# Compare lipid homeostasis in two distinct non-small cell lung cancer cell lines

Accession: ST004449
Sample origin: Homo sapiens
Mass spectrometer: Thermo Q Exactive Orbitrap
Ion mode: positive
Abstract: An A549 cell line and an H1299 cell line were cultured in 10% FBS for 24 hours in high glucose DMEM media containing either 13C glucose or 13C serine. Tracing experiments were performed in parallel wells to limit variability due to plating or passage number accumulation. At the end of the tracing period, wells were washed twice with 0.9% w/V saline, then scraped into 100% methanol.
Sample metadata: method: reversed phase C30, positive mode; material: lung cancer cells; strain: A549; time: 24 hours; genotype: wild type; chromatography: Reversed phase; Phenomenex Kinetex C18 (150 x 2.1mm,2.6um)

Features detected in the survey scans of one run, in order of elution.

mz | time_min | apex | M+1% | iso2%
975.9438 | 20.73 | 6.8e5 | 80 | -
845.7291 | 20.73 | 4.5e5 | 72 | 86
722.5267 | 20.73 | 2.7e5 | - | -
851.7452 | 20.73 | 2.5e5 | - | -
904.6944 | 20.74 | 3.0e5 | - | -
855.7606 | 20.74 | 2.9e5 | - | -
824.6684 | 20.74 | 1.9e5 | - | -
852.6498 | 20.76 | 5.4e5 | - | -
864.7009 | 20.76 | 3.1e5 | - | -
899.7184 | 20.76 | 2.9e5 | 67 | 99
896.7094 | 20.76 | 2.9e5 | - | -
1887.5121 | 20.76 | 2.0e5 | 143 | -
880.6562 | 20.77 | 5.4e5 | - | -
804.7026 | 20.77 | 4.2e5 | - | -
857.7225 | 20.77 | 3.0e5 | - | -
849.7378 | 20.77 | 2.4e5 | - | -
786.7445 | 20.77 | 2.0e5 | - | -
624.6288 | 20.79 | 9.7e5 | 35 | -
873.7041 | 20.79 | 8.5e5 | - | -
848.6911 | 20.79 | 4.3e5 | - | -
652.6427 | 20.79 | 4.2e5 | - | -
734.6960 | 20.79 | 2.3e5 | - | -
925.7268 | 20.79 | 2.3e5 | 75 | 75
875.7151 | 20.80 | 6.8e5 | 69 | 76
650.6368 | 20.80 | 5.0e5 | - | -
854.6566 | 20.80 | 4.8e5 | 63 | 50
648.6273 | 20.80 | 4.7e5 | 56 | -
630.6184 | 20.80 | 4.4e5 | 47 | -
654.6499 | 20.80 | 3.7e5 | - | -
653.6457 | 20.80 | 3.5e5 | - | -
632.6257 | 20.80 | 3.3e5 | 63 | -
855.7131 | 20.80 | 3.1e5 | - | -
636.6385 | 20.80 | 3.0e5 | - | -
660.6714 | 20.80 | 2.9e5 | - | -
850.6985 | 20.80 | 2.9e5 | - | -
923.7191 | 20.80 | 2.6e5 | - | -
664.6833 | 20.80 | 2.6e5 | - | -
870.6947 | 20.81 | 9.3e5 | 45 | 58
844.6776 | 20.81 | 6.2e5 | - | -
1068.3479 | 20.81 | 5.9e5 | 86 | 66
